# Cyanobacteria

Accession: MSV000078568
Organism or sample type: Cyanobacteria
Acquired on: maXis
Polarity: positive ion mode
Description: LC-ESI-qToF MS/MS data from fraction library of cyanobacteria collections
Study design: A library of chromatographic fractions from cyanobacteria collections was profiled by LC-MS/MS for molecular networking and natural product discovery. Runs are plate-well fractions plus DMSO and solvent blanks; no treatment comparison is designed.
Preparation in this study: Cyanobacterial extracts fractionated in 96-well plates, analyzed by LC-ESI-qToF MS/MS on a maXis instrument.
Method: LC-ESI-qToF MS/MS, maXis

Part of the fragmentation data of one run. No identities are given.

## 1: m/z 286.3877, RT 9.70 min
> 70.913 ... 27
> 95.086 ... 27
> 147.120 ... 29
> 156.978 ... 26
> 192.182 ... 25
> 200.126 ... 36
> 202.003 ... 27
> 217.080 ... 27
> 220.935 ... 46
> 223.073 ... 35
> 237.144 ... 30
> 261.962 ... 33
> 268.300 ... 34
> 284.289 ... 100

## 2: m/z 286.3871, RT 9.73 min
> 90.974 ... 28
> 117.148 ... 31
> 145.099 ... 32
> 155.013 ... 28
> 178.905 ... 28
> 186.100 ... 36
> 193.121 ... 34
> 219.137 ... 30
> 243.133 ... 28
> 254.154 ... 33
> 268.299 ... 34
> 269.090 ... 30
> 284.298 ... 100
> 284.329 ... 45

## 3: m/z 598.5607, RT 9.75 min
> 109.065 ... 59
> 158.971 ... 60
> 226.950 ... 100
> 239.087 ... 50
> 257.008 ... 44
> 267.141 ... 50
> 298.924 ... 53
> 341.346 ... 44
> 350.996 ... 49
> 459.332 ... 75
> 548.717 ... 47
> 559.017 ... 44
> 595.912 ... 47
> 596.924 ... 67

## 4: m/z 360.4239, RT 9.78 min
> 105.068 ... 100
> 106.068 ... 33
> 122.095 ... 90
> 123.105 ... 37
> 124.134 ... 36
> 158.967 ... 40
> 196.214 ... 33
> 216.051 ... 33
> 226.950 ... 29
> 229.028 ... 33
> 256.263 ... 68
> 262.194 ... 29
> 294.844 ... 44

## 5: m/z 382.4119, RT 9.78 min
> 133.105 ... 72
> 145.099 ... 100
> 198.126 ... 55
> 248.149 ... 76
> 286.258 ... 52
> 318.851 ... 60
> 335.854 ... 46
> 339.195 ... 61
> 363.320 ... 61
> 366.360 ... 55
> 380.144 ... 70

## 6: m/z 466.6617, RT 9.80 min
> 144.817 ... 91
> 216.002 ... 78
> 242.280 ... 75
> 265.706 ... 76
> 297.187 ... 75
> 298.028 ... 75
> 305.865 ... 69
> 305.962 ... 78
> 340.230 ... 95
> 358.807 ... 69
> 404.965 ... 89
> 409.213 ... 73
> 427.993 ... 80
> 452.009 ... 100

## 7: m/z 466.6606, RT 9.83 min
> 208.756 ... 65
> 214.253 ... 82
> 271.262 ... 73
> 286.251 ... 77
> 289.141 ... 72
> 362.423 ... 75
> 400.327 ... 100
> 408.870 ... 67
> 416.098 ... 83
> 441.265 ... 65
> 443.170 ... 78
> 447.310 ... 75
> 454.419 ... 73
> 464.294 ... 72

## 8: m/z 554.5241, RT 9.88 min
> 251.114 ... 66
> 254.036 ... 76
> 320.180 ... 76
> 336.757 ... 100
> 399.280 ... 68
> 417.235 ... 66
> 418.854 ... 66
> 462.215 ... 66
> 472.122 ... 66
> 535.560 ... 77
> 537.455 ... 84
> 543.379 ... 76
> 544.375 ... 69
> 552.389 ... 73

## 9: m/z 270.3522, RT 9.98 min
> 115.959 ... 63
> 133.863 ... 60
> 143.974 ... 63
> 150.111 ... 65
> 158.958 ... 61
> 166.876 ... 71
> 177.131 ... 61
> 186.983 ... 63
> 189.947 ... 60
> 199.138 ... 89
> 220.928 ... 81
> 229.148 ... 100
> 246.733 ... 66
> 254.900 ... 90

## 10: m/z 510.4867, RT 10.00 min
> 77.024 ... 7
> 165.092 ... 7
> 213.133 ... 7
> 304.119 ... 7
> 332.923 ... 7
> 373.709 ... 7
> 376.119 ... 7
> 380.276 ... 6
> 442.863 ... 7
> 453.773 ... 9
> 470.931 ... 7
> 475.242 ... 8
> 508.363 ... 9
> 508.581 ... 100

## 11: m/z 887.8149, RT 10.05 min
> 226.951 ... 7
> 515.242 ... 7
> 531.235 ... 11
> 536.233 ... 7
> 548.240 ... 13
> 549.247 ... 31
> 550.249 ... 12
> 559.229 ... 8
> 591.258 ... 56
> 592.261 ... 24
> 608.260 ... 29
> 609.268 ... 100
> 610.272 ... 54
> 611.275 ... 10

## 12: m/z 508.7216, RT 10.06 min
> 165.089 ... 95
> 175.073 ... 69
> 203.098 ... 79
> 232.853 ... 66
> 242.283 ... 67
> 259.178 ... 100
> 262.097 ... 67
> 306.892 ... 81
> 323.168 ... 72
> 349.205 ... 69
> 432.371 ... 67
> 451.280 ... 74
> 456.074 ... 72
> 489.350 ... 88

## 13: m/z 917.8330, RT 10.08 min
> 158.958 ... 5
> 548.247 ... 5
> 551.263 ... 100
> 552.268 ... 56
> 553.274 ... 21
> 579.261 ... 11
> 639.276 ... 19
> 640.281 ... 13
> 830.566 ... 16
> 831.573 ... 4

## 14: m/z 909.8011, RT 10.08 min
> 226.949 ... 23
> 294.932 ... 23
> 329.236 ... 19
> 494.561 ... 26
> 511.240 ... 13
> 537.223 ... 21
> 555.238 ... 21
> 581.216 ... 80
> 582.217 ... 20
> 631.251 ... 100
> 632.253 ... 43
> 654.487 ... 13
> 702.854 ... 16
> 905.608 ... 17

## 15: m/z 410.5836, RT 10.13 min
> 125.140 ... 55
> 155.081 ... 46
> 158.964 ... 40
> 242.932 ... 45
> 298.915 ... 48
> 329.251 ... 46
> 331.237 ... 41
> 350.296 ... 45
> 367.222 ... 40
> 371.214 ... 44
> 374.288 ... 47
> 393.346 ... 52
> 394.346 ... 100
> 408.775 ... 51

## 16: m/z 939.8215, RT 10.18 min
> 226.949 ... 96
> 277.132 ... 26
> 362.921 ... 30
> 497.224 ... 33
> 522.585 ... 48
> 558.251 ... 38
> 573.241 ... 100
> 574.246 ... 34
> 629.230 ... 91
> 630.232 ... 33
> 633.265 ... 26
> 661.259 ... 54
> 835.844 ... 28
> 871.771 ... 38

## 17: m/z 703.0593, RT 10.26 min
> 158.963 ... 28
> 226.949 ... 71
> 294.938 ... 12
> 362.927 ... 47
> 430.913 ... 100
> 431.923 ... 12
> 432.908 ... 10
> 466.535 ... 12
> 494.565 ... 10
> 498.905 ... 20
> 566.885 ... 26
> 634.872 ... 9
> 672.454 ... 10
> 701.461 ... 28

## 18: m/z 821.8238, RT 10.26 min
> 196.131 ... 77
> 226.948 ... 100
> 227.951 ... 79
> 283.132 ... 72
> 341.119 ... 84
> 357.402 ... 74
> 400.858 ... 75
> 443.179 ... 77
> 465.217 ... 90
> 499.242 ... 77
> 509.594 ... 72
> 554.248 ... 93
> 592.817 ... 82
> 728.786 ... 95

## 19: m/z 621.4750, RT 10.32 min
> 447.209 ... 12
> 459.213 ... 30
> 460.220 ... 17
> 461.228 ... 13
> 473.238 ... 18
> 492.238 ... 13
> 505.222 ... 12
> 533.250 ... 26
> 560.246 ... 13
> 561.282 ... 100
> 562.288 ... 55
> 563.276 ... 16
> 593.272 ... 22
> 594.277 ... 18

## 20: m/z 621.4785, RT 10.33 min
> 447.217 ... 9
> 459.213 ... 9
> 460.223 ... 11
> 461.228 ... 21
> 473.229 ... 9
> 505.221 ... 7
> 533.251 ... 7
> 534.249 ... 8
> 547.262 ... 6
> 561.283 ... 100
> 562.288 ... 35
> 563.289 ... 14
> 575.259 ... 7
> 593.275 ... 14

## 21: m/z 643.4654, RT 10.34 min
> 130.088 ... 84
> 193.090 ... 83
> 225.105 ... 65
> 255.158 ... 77
> 255.234 ... 68
> 329.236 ... 68
> 443.882 ... 70
> 539.237 ... 99
> 552.074 ... 67
> 582.861 ... 65
> 621.057 ... 74
> 640.461 ... 70
> 640.960 ... 78
> 641.431 ... 100

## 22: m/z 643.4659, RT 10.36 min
> 170.108 ... 61
> 175.952 ... 68
> 235.073 ... 76
> 320.867 ... 58
> 323.126 ... 69
> 371.175 ... 59
> 374.881 ... 58
> 411.277 ... 59
> 489.576 ... 66
> 530.498 ... 58
> 539.231 ... 100
> 550.710 ... 63
> 583.222 ... 73
> 640.295 ... 66

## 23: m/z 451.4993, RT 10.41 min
> 173.204 ... 33
> 203.187 ... 24
> 226.951 ... 40
> 259.026 ... 27
> 323.237 ... 25
> 382.837 ... 27
> 406.781 ... 47
> 413.228 ... 24
> 413.266 ... 100
> 414.255 ... 28
> 443.501 ... 26
> 446.104 ... 27
> 449.207 ... 27
> 449.275 ... 33

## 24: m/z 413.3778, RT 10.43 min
> 160.115 ... 23
> 226.955 ... 25
> 277.909 ... 22
> 291.818 ... 25
> 355.336 ... 22
> 371.159 ... 55
> 375.295 ... 37
> 379.742 ... 24
> 393.348 ... 38
> 395.367 ... 28
> 410.469 ... 100
> 411.303 ... 40
> 411.339 ... 23
> 411.474 ... 97

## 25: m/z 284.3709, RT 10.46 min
> 52.005 ... 74
> 165.169 ... 69
> 185.953 ... 80
> 187.079 ... 70
> 196.887 ... 72
> 220.985 ... 81
> 243.177 ... 94
> 253.853 ... 100
> 261.891 ... 69
> 268.300 ... 78
> 282.184 ... 78
> 282.305 ... 78

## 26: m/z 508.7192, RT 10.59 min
> 120.087 ... 57
> 158.966 ... 54
> 162.945 ... 73
> 226.256 ... 72
> 226.954 ... 74
> 263.138 ... 70
> 336.812 ... 59
> 342.122 ... 72
> 371.157 ... 100
> 373.898 ... 52
> 441.289 ... 88
> 448.776 ... 62
> 469.355 ... 52
> 506.408 ... 52

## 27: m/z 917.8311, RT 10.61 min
> 226.948 ... 11
> 242.929 ... 6
> 547.225 ... 6
> 551.264 ... 100
> 552.268 ... 64
> 553.268 ... 12
> 554.276 ... 6
> 579.263 ... 6
> 607.251 ... 8
> 608.256 ... 7
> 639.272 ... 25
> 640.275 ... 7
> 830.569 ... 16
> 831.566 ... 6

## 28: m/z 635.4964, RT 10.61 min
> 158.960 ... 11
> 226.949 ... 20
> 362.923 ... 34
> 430.909 ... 23
> 433.237 ... 12
> 460.225 ... 19
> 461.226 ... 10
> 473.236 ... 11
> 533.250 ... 13
> 561.283 ... 100
> 562.284 ... 54
> 563.296 ... 33
> 564.300 ... 21
> 633.422 ... 10

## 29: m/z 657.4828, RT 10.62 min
> 90.980 ... 52
> 200.948 ... 45
> 214.148 ... 45
> 226.948 ... 74
> 243.944 ... 39
> 252.873 ... 100
> 252.899 ... 41
> 435.328 ... 44
> 456.845 ... 97
> 463.934 ... 41
> 524.825 ... 56
> 585.275 ... 56
> 586.281 ... 45
> 620.398 ... 66

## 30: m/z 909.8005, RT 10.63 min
> 226.947 ... 21
> 498.904 ... 11
> 537.226 ... 15
> 543.266 ... 11
> 555.233 ... 18
> 556.238 ... 14
> 581.214 ... 36
> 582.213 ... 18
> 587.260 ... 22
> 600.219 ... 9
> 613.237 ... 19
> 631.252 ... 100
> 632.254 ... 56
> 633.252 ... 13

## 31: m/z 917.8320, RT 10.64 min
> 158.965 ... 9
> 226.951 ... 7
> 479.241 ... 7
> 551.260 ... 100
> 552.266 ... 67
> 553.272 ... 20
> 579.254 ... 10
> 580.263 ... 8
> 606.242 ... 7
> 607.253 ... 12
> 639.280 ... 20
> 640.275 ... 10
> 830.568 ... 28
> 831.588 ... 8

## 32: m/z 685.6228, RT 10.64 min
> 158.963 ... 55
> 185.915 ... 41
> 211.049 ... 38
> 226.949 ... 100
> 242.931 ... 38
> 291.192 ... 38
> 312.876 ... 32
> 481.895 ... 39
> 486.779 ... 39
> 502.903 ... 41
> 595.374 ... 34
> 615.214 ... 33
> 620.835 ... 34
> 683.478 ... 41

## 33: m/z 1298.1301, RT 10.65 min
> 216.918 ... 9
> 226.947 ... 12
> 294.937 ... 9
> 378.903 ... 9
> 404.925 ... 11
> 574.243 ... 10
> 635.321 ... 100
> 636.324 ... 58
> 637.328 ... 32
> 659.378 ... 9
> 663.447 ... 9
> 844.192 ... 12
> 872.084 ... 9
> 909.536 ... 11

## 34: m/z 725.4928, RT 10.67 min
> 226.948 ... 5
> 315.213 ... 4
> 320.860 ... 7
> 657.302 ... 9
> 685.437 ... 100
> 686.441 ... 52
> 687.440 ... 11
> 688.447 ... 6
> 722.483 ... 5
> 722.528 ... 6

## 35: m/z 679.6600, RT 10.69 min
> 107.967 ... 66
> 289.936 ... 65
> 323.100 ... 68
> 333.211 ... 95
> 349.156 ... 92
> 351.175 ... 73
> 407.285 ... 74
> 495.275 ... 88
> 496.270 ... 97
> 519.371 ... 100
> 520.368 ... 80
> 663.375 ... 77
> 665.476 ... 93
> 677.461 ... 81

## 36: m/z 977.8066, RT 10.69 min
> 226.953 ... 48
> 294.935 ... 24
> 362.925 ... 15
> 430.914 ... 13
> 594.218 ... 15
> 631.254 ... 100
> 632.260 ... 42
> 702.877 ... 16
> 838.852 ... 23
> 871.520 ... 16
> 872.535 ... 16
> 909.555 ... 29
> 910.548 ... 20
> 931.537 ... 18

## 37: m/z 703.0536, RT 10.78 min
> 125.136 ... 5
> 158.963 ... 18
> 226.949 ... 66
> 294.937 ... 6
> 362.924 ... 23
> 363.925 ... 12
> 430.911 ... 100
> 431.914 ... 18
> 498.901 ... 23
> 499.906 ... 5
> 566.888 ... 25
> 634.882 ... 7
> 669.462 ... 6
> 701.401 ... 18

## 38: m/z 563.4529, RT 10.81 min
> 158.962 ... 67
> 226.949 ... 82
> 362.924 ... 57
> 433.209 ... 34
> 433.223 ... 39
> 434.240 ... 31
> 435.251 ... 66
> 447.212 ... 73
> 448.209 ... 34
> 461.229 ... 66
> 462.238 ... 33
> 535.266 ... 100
> 535.303 ... 50
> 536.277 ... 53

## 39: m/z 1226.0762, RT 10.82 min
> 226.951 ... 4
> 563.300 ... 100
> 564.301 ... 37
> 565.303 ... 11

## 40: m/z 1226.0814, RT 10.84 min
> 563.302 ... 100
> 564.305 ... 41
> 565.309 ... 10

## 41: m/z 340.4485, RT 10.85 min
> 219.206 ... 48
> 265.912 ... 52
> 268.257 ... 42
> 299.130 ... 44
> 321.305 ... 100
> 338.334 ... 53

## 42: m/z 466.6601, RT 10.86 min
> 97.098 ... 44
> 158.960 ... 37
> 175.146 ... 43
> 203.040 ... 43
> 214.251 ... 46
> 226.949 ... 100
> 231.963 ... 37
> 242.284 ... 92
> 270.314 ... 36
> 340.889 ... 37
> 373.020 ... 39
> 399.801 ... 46
> 429.734 ... 41
> 434.712 ... 48

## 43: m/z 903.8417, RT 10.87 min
> 226.951 ... 50
> 294.942 ... 15
> 362.924 ... 17
> 537.224 ... 13
> 555.241 ... 17
> 565.243 ... 11
> 581.217 ... 30
> 587.263 ... 21
> 613.238 ... 14
> 624.292 ... 13
> 625.300 ... 25
> 626.304 ... 13
> 631.250 ... 100
> 634.885 ... 17

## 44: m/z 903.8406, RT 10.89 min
> 226.951 ... 48
> 362.921 ... 11
> 537.229 ... 18
> 551.265 ... 14
> 555.244 ... 15
> 566.885 ... 13
> 581.213 ... 19
> 599.224 ... 12
> 613.239 ... 17
> 624.297 ... 11
> 625.297 ... 47
> 626.299 ... 20
> 631.253 ... 100
> 632.258 ... 14

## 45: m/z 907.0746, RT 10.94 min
> 226.948 ... 25
> 537.224 ... 14
> 555.234 ... 19
> 572.233 ... 12
> 581.215 ... 37
> 582.217 ... 15
> 587.261 ... 21
> 588.260 ... 10
> 599.216 ... 10
> 613.240 ... 22
> 631.250 ... 100
> 632.253 ... 37
> 903.575 ... 10
> 904.598 ... 14

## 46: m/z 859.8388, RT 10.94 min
> 250.109 ... 5
> 252.884 ... 7
> 315.154 ... 10
> 335.215 ... 5
> 386.837 ... 5
> 388.854 ... 6
> 417.273 ... 5
> 420.883 ... 5
> 430.919 ... 7
> 441.293 ... 100
> 442.296 ... 32
> 443.294 ... 7
> 460.802 ... 5
> 472.903 ... 5

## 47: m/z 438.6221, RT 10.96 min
> 171.005 ... 85
> 226.950 ... 94
> 269.250 ... 98
> 301.215 ... 74
> 306.894 ... 81
> 315.141 ... 81
> 321.864 ... 77
> 322.876 ... 81
> 371.160 ... 77
> 371.283 ... 85
> 428.520 ... 100

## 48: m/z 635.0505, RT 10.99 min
> 158.963 ... 24
> 226.952 ... 97
> 294.933 ... 9
> 362.925 ... 82
> 363.925 ... 7
> 430.914 ... 100
> 431.911 ... 11
> 432.915 ... 9
> 498.899 ... 14
> 566.886 ... 9
> 569.399 ... 10
> 632.404 ... 8
> 633.413 ... 15
> 633.469 ... 10

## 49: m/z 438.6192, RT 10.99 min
> 214.242 ... 55
> 226.955 ... 43
> 260.888 ... 41
> 315.153 ... 100
> 367.154 ... 41
> 371.152 ... 43
> 389.697 ... 49
> 390.208 ... 51
> 397.230 ... 40

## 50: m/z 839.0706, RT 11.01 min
> 158.963 ... 16
> 226.949 ... 100
> 227.954 ... 8
> 294.943 ... 12
> 362.928 ... 15
> 365.056 ... 9
> 430.919 ... 13
> 465.219 ... 8
> 566.889 ... 31
> 567.894 ... 8
> 582.222 ... 8
> 634.880 ... 16
> 702.868 ... 25
> 837.541 ... 9

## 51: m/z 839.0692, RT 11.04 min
> 158.963 ... 30
> 181.953 ... 9
> 226.949 ... 100
> 294.938 ... 21
> 362.923 ... 18
> 421.227 ... 10
> 430.910 ... 14
> 547.783 ... 10
> 566.889 ... 28
> 581.246 ... 9
> 634.873 ... 12
> 635.901 ... 10
> 648.863 ... 10
> 702.864 ... 26

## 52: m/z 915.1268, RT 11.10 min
> 494.564 ... 94
> 495.567 ... 25
> 551.265 ... 100
> 552.269 ... 31
> 631.254 ... 19
> 632.252 ... 28
> 633.266 ... 15
> 638.276 ... 21
> 639.281 ... 41
> 640.286 ... 22
> 830.571 ... 15
> 910.550 ... 28
> 911.553 ... 51
> 912.561 ... 17

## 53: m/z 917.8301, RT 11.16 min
> 441.290 ... 8
> 479.240 ... 9
> 494.564 ... 12
> 495.568 ... 14
> 496.564 ... 7
> 550.259 ... 8
> 551.264 ... 100
> 552.269 ... 54
> 553.273 ... 25
> 579.260 ... 15
> 607.250 ... 16
> 639.278 ... 21
> 830.578 ... 10
> 831.573 ... 10

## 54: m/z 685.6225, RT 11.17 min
> 107.965 ... 59
> 132.984 ... 50
> 158.965 ... 58
> 226.951 ... 100
> 252.866 ... 55
> 265.142 ... 48
> 342.883 ... 47
> 362.922 ... 50
> 408.290 ... 51
> 561.400 ... 52
> 592.854 ... 64
> 601.189 ... 48
> 683.422 ... 78
> 683.641 ... 70

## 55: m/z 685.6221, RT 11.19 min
> 158.970 ... 52
> 162.113 ... 38
> 226.950 ... 100
> 362.927 ... 59
> 366.913 ... 40
> 430.922 ... 40
> 432.782 ... 37
> 437.187 ... 36
> 449.267 ... 40
> 507.359 ... 38
> 515.777 ... 41
> 621.609 ... 42
> 683.431 ... 38
> 683.526 ... 39

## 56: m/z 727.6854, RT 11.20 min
> 158.963 ... 8
> 226.948 ... 13
> 380.214 ... 9
> 422.906 ... 7
> 430.944 ... 8
> 468.270 ... 7
> 491.719 ... 7
> 591.253 ... 7
> 622.314 ... 7
> 661.803 ... 7
> 664.457 ... 8
> 685.431 ... 100
> 686.436 ... 51
> 687.439 ... 15

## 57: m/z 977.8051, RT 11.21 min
> 226.949 ... 18
> 362.922 ... 15
> 613.236 ... 13
> 631.253 ... 54
> 632.252 ... 24
> 702.860 ... 23
> 838.830 ... 19
> 871.512 ... 15
> 909.549 ... 100
> 910.558 ... 65
> 911.552 ... 14
> 931.542 ... 34
> 932.533 ... 15
> 933.552 ... 15

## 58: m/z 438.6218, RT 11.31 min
> 127.148 ... 45
> 158.961 ... 47
> 202.964 ... 35
> 236.284 ... 39
> 244.231 ... 43
> 252.875 ... 51
> 260.895 ... 34
> 266.788 ... 34
> 299.054 ... 41
> 315.157 ... 100
> 335.115 ... 34
> 349.267 ... 45
> 360.020 ... 40
> 373.224 ... 36

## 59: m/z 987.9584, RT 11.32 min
> 226.950 ... 21
> 315.142 ... 10
> 362.930 ... 26
> 430.914 ... 21
> 438.508 ... 11
> 439.507 ... 19
> 441.295 ... 100
> 442.299 ... 26
> 457.257 ... 16
> 466.564 ... 11
> 569.376 ... 74
> 570.386 ... 21
> 571.386 ... 14
> 631.239 ... 12

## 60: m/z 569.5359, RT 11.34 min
> 158.964 ... 42
> 214.111 ... 16
> 226.950 ... 100
> 227.948 ... 14
> 294.939 ... 36
> 334.852 ... 15
> 344.081 ... 16
> 362.926 ... 76
> 430.912 ... 52
> 432.911 ... 18
> 434.935 ... 13
> 490.868 ... 14
> 492.541 ... 13
> 566.906 ... 13

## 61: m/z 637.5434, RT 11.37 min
> 116.973 ... 9
> 158.960 ... 24
> 200.954 ... 11
> 226.949 ... 45
> 255.228 ... 9
> 362.923 ... 32
> 364.928 ... 13
> 404.916 ... 11
> 430.908 ... 35
> 457.245 ... 17
> 498.896 ... 13
> 569.378 ... 100
> 570.380 ... 63
> 572.374 ... 12

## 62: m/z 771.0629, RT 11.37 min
> 158.962 ... 43
> 226.888 ... 9
> 226.950 ... 100
> 227.953 ... 9
> 294.939 ... 9
> 362.921 ... 23
> 362.961 ... 9
> 430.908 ... 34
> 441.286 ... 9
> 494.577 ... 15
> 498.898 ... 37
> 566.893 ... 12
> 569.371 ... 14
> 634.871 ... 20

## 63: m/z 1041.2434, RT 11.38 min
> 158.962 ... 9
> 226.949 ... 43
> 362.921 ... 35
> 430.910 ... 21
> 494.563 ... 100
> 495.566 ... 38
> 496.560 ... 10
> 498.897 ... 14
> 569.380 ... 10
> 631.251 ... 18
> 770.839 ... 16
> 871.501 ... 13
> 906.826 ... 10
> 909.539 ... 15

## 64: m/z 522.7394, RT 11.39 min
> 184.890 ... 35
> 226.951 ... 42
> 270.317 ... 100
> 320.852 ... 42
> 335.379 ... 30
> 380.327 ... 39
> 382.274 ... 37
> 388.838 ... 51
> 427.079 ... 31
> 449.309 ... 31
> 459.764 ... 31
> 474.822 ... 52
> 515.705 ... 31
> 520.573 ... 79

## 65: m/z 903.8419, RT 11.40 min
> 226.950 ... 36
> 362.923 ... 13
> 537.224 ... 20
> 565.241 ... 12
> 581.211 ... 25
> 587.258 ... 11
> 613.236 ... 15
> 624.296 ... 17
> 625.300 ... 37
> 626.302 ... 16
> 631.250 ... 100
> 632.254 ... 13
> 634.878 ... 11
> 770.848 ... 11

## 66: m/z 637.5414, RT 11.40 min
> 158.961 ... 8
> 226.950 ... 20
> 230.929 ... 6
> 294.868 ... 5
> 362.926 ... 11
> 430.907 ... 13
> 439.453 ... 5
> 457.251 ... 15
> 479.234 ... 6
> 569.377 ... 100
> 570.383 ... 33
> 571.388 ... 5
> 634.448 ... 7
> 635.875 ... 6

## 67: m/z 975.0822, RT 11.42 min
> 226.950 ... 100
> 294.944 ... 17
> 362.922 ... 24
> 430.914 ... 39
> 593.215 ... 54
> 594.204 ... 16
> 631.253 ... 68
> 632.257 ... 46
> 838.835 ... 17
> 871.506 ... 18
> 901.529 ... 17
> 909.542 ... 49
> 910.551 ... 30
> 931.536 ... 22

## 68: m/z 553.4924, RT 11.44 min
> 226.962 ... 9
> 441.212 ... 10
> 441.499 ... 9
> 464.522 ... 10
> 497.278 ... 100
> 498.281 ... 47
> 499.287 ... 14
> 508.543 ... 17
> 510.573 ... 9
> 518.337 ... 9
> 550.630 ... 18
> 551.354 ... 16
> 551.579 ... 9
> 551.637 ... 12

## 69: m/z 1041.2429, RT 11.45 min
> 158.968 ... 18
> 226.951 ... 55
> 362.926 ... 45
> 430.913 ... 18
> 488.836 ... 14
> 494.566 ... 100
> 495.572 ... 39
> 498.898 ... 16
> 613.232 ... 12
> 770.856 ... 13
> 906.835 ... 23
> 909.570 ... 23
> 910.560 ... 36
> 999.528 ... 30

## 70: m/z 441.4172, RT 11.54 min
> 158.964 ... 12
> 174.088 ... 8
> 196.145 ... 8
> 226.951 ... 7
> 280.140 ... 7
> 303.184 ... 7
> 315.151 ... 23
> 371.162 ... 11
> 372.163 ... 10
> 382.789 ... 7
> 399.247 ... 11
> 416.197 ... 7
> 438.503 ... 100
> 439.504 ... 96

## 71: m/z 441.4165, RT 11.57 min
> 226.999 ... 61
> 296.682 ... 37
> 301.090 ... 36
> 303.062 ... 39
> 315.218 ... 100
> 316.246 ... 39
> 371.240 ... 44
> 374.856 ... 34
> 381.790 ... 35
> 398.403 ... 48
> 406.317 ... 34
> 438.369 ... 34
> 439.250 ... 35
> 439.333 ... 37

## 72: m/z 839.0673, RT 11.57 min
> 158.997 ... 20
> 175.011 ... 7
> 227.000 ... 100
> 295.003 ... 13
> 363.003 ... 18
> 429.299 ... 7
> 431.010 ... 18
> 499.013 ... 17
> 567.014 ... 23
> 569.510 ... 10
> 635.016 ... 9
> 703.030 ... 19
> 704.039 ... 7
> 771.015 ... 15

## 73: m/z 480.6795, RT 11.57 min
> 158.996 ... 17
> 206.922 ... 18
> 214.162 ... 16
> 229.973 ... 18
> 243.149 ... 14
> 315.216 ... 19
> 319.148 ... 25
> 342.931 ... 18
> 441.396 ... 100
> 441.463 ... 16
> 442.391 ... 12

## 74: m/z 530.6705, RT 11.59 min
> 122.091 ... 8
> 149.129 ... 8
> 158.996 ... 23
> 186.053 ... 7
> 227.000 ... 100
> 228.006 ... 9
> 295.015 ... 12
> 316.264 ... 7
> 363.008 ... 11
> 380.018 ... 7
> 431.008 ... 13
> 477.363 ... 8
> 508.297 ... 7
> 526.899 ... 8

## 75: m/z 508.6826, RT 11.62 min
> 174.955 ... 30
> 177.882 ... 31
> 226.947 ... 30
> 256.258 ... 73
> 284.289 ... 100
> 305.193 ... 26
> 314.805 ... 26
> 372.185 ... 28
> 436.763 ... 34
> 441.296 ... 54
> 474.788 ... 27
> 488.661 ... 31
> 505.505 ... 27
> 506.560 ... 53

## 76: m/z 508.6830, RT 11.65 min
> 130.163 ... 29
> 220.858 ... 29
> 226.957 ... 29
> 228.149 ... 32
> 254.294 ... 27
> 256.260 ... 79
> 285.292 ... 27
> 293.714 ... 34
> 308.889 ... 28
> 316.157 ... 28
> 371.156 ... 35
> 438.910 ... 29
> 441.296 ... 100
> 470.313 ... 28

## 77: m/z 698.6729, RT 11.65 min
> 158.963 ... 20
> 226.948 ... 100
> 227.950 ... 8
> 362.914 ... 18
> 430.906 ... 46
> 431.040 ... 9
> 498.903 ... 11
> 545.301 ... 8
> 566.882 ... 62
> 567.885 ... 13
> 632.863 ... 8
> 634.879 ... 14
> 695.479 ... 8
> 697.023 ... 9

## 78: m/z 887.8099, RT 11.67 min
> 531.233 ... 16
> 532.237 ... 7
> 536.232 ... 7
> 548.235 ... 11
> 549.245 ... 30
> 550.247 ... 9
> 559.231 ... 12
> 591.253 ... 61
> 592.256 ... 29
> 608.255 ... 31
> 609.265 ... 100
> 610.268 ... 34
> 611.268 ... 7
> 869.551 ... 8

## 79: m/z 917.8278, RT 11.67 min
> 226.946 ... 7
> 362.930 ... 6
> 495.561 ... 7
> 551.258 ... 100
> 552.265 ... 66
> 553.267 ... 23
> 579.252 ... 11
> 607.248 ... 13
> 608.254 ... 7
> 639.275 ... 27
> 640.281 ... 15
> 641.273 ... 6
> 830.565 ... 21
> 831.572 ... 11

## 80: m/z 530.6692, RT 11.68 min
> 118.134 ... 17
> 158.959 ... 21
> 165.132 ... 15
> 226.949 ... 100
> 226.986 ... 21
> 268.300 ... 14
> 326.015 ... 14
> 362.921 ... 13
> 430.888 ... 13
> 464.932 ... 15
> 526.100 ... 13
> 527.840 ... 21
> 528.537 ... 23
> 528.568 ... 19

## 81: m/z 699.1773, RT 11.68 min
> 158.960 ... 15
> 226.949 ... 100
> 362.927 ... 29
> 372.172 ... 11
> 430.910 ... 54
> 441.292 ... 15
> 498.896 ... 33
> 566.882 ... 62
> 566.968 ... 11
> 611.422 ... 10
> 634.884 ... 20
> 695.593 ... 11
> 695.672 ... 11
> 697.658 ... 18

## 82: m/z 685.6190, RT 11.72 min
> 158.962 ... 33
> 226.948 ... 100
> 281.132 ... 21
> 302.718 ... 19
> 352.833 ... 24
> 362.923 ... 34
> 430.907 ... 19
> 447.902 ... 27
> 570.385 ... 20
> 621.466 ... 47
> 622.475 ... 41
> 643.456 ... 49
> 683.451 ... 24
> 683.704 ... 19

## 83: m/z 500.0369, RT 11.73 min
> 158.960 ... 30
> 226.947 ... 100
> 294.928 ... 9
> 362.922 ... 38
> 363.930 ... 12
> 388.854 ... 10
> 478.438 ... 9
> 480.455 ... 20
> 481.453 ... 18
> 481.507 ... 8
> 496.570 ... 9
> 497.447 ... 10
> 497.567 ... 13
> 498.459 ... 48

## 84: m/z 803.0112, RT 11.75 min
> 158.958 ... 16
> 226.947 ... 100
> 227.948 ... 19
> 228.947 ... 8
> 294.940 ... 10
> 362.918 ... 10
> 385.249 ... 9
> 430.912 ... 27
> 485.341 ... 9
> 498.899 ... 18
> 526.925 ... 10
> 566.888 ... 30
> 774.740 ... 9
> 800.540 ... 9

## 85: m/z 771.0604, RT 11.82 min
> 60.918 ... 7
> 159.001 ... 33
> 227.002 ... 100
> 228.010 ... 11
> 363.008 ... 27
> 431.013 ... 50
> 432.015 ... 12
> 471.682 ... 9
> 499.013 ... 29
> 527.602 ... 7
> 567.018 ... 30
> 635.029 ... 13
> 650.079 ... 7
> 727.649 ... 11

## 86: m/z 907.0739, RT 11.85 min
> 227.001 ... 39
> 363.011 ... 15
> 537.345 ... 30
> 538.350 ... 11
> 555.363 ... 22
> 581.350 ... 43
> 582.350 ... 13
> 587.393 ... 24
> 613.381 ... 32
> 625.435 ... 14
> 631.395 ... 100
> 632.397 ... 27
> 903.806 ... 12
> 904.802 ... 20

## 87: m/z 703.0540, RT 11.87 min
> 158.963 ... 44
> 226.950 ... 100
> 263.015 ... 11
> 346.894 ... 11
> 362.922 ... 44
> 363.932 ... 13
> 430.915 ... 96
> 431.916 ... 54
> 498.906 ... 12
> 566.891 ... 35
> 569.383 ... 13
> 699.390 ... 13
> 699.482 ... 14
> 699.542 ... 15

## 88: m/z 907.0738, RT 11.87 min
> 226.949 ... 49
> 537.225 ... 50
> 555.234 ... 36
> 581.217 ... 36
> 582.217 ... 29
> 587.258 ... 24
> 613.243 ... 16
> 614.241 ... 12
> 625.299 ... 18
> 631.252 ... 100
> 632.255 ... 40
> 634.879 ... 15
> 903.595 ... 19
> 904.600 ... 16

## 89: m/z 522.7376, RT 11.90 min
> 184.926 ... 100
> 226.998 ... 27
> 250.936 ... 29
> 270.301 ... 26
> 361.819 ... 28
> 388.936 ... 39
> 439.927 ... 27
> 442.390 ... 26
> 456.939 ... 25
> 484.445 ... 31
> 489.906 ... 26
> 508.612 ... 27
> 520.464 ... 26
> 520.699 ... 64

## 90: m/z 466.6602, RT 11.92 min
> 149.049 ... 36
> 172.953 ... 43
> 188.134 ... 41
> 227.002 ... 100
> 229.012 ... 43
> 264.034 ... 36
> 266.943 ... 38
> 278.713 ... 40
> 284.912 ... 37
> 313.245 ... 44
> 431.009 ... 39
> 463.318 ... 37
> 464.557 ... 44

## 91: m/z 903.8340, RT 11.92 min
> 158.999 ... 21
> 227.001 ... 84
> 431.009 ... 20
> 499.014 ... 17
> 537.348 ... 42
> 538.378 ... 29
> 555.363 ... 23
> 581.345 ... 41
> 613.385 ... 23
> 624.434 ... 19
> 625.441 ... 56
> 626.443 ... 20
> 631.393 ... 100
> 632.398 ... 17
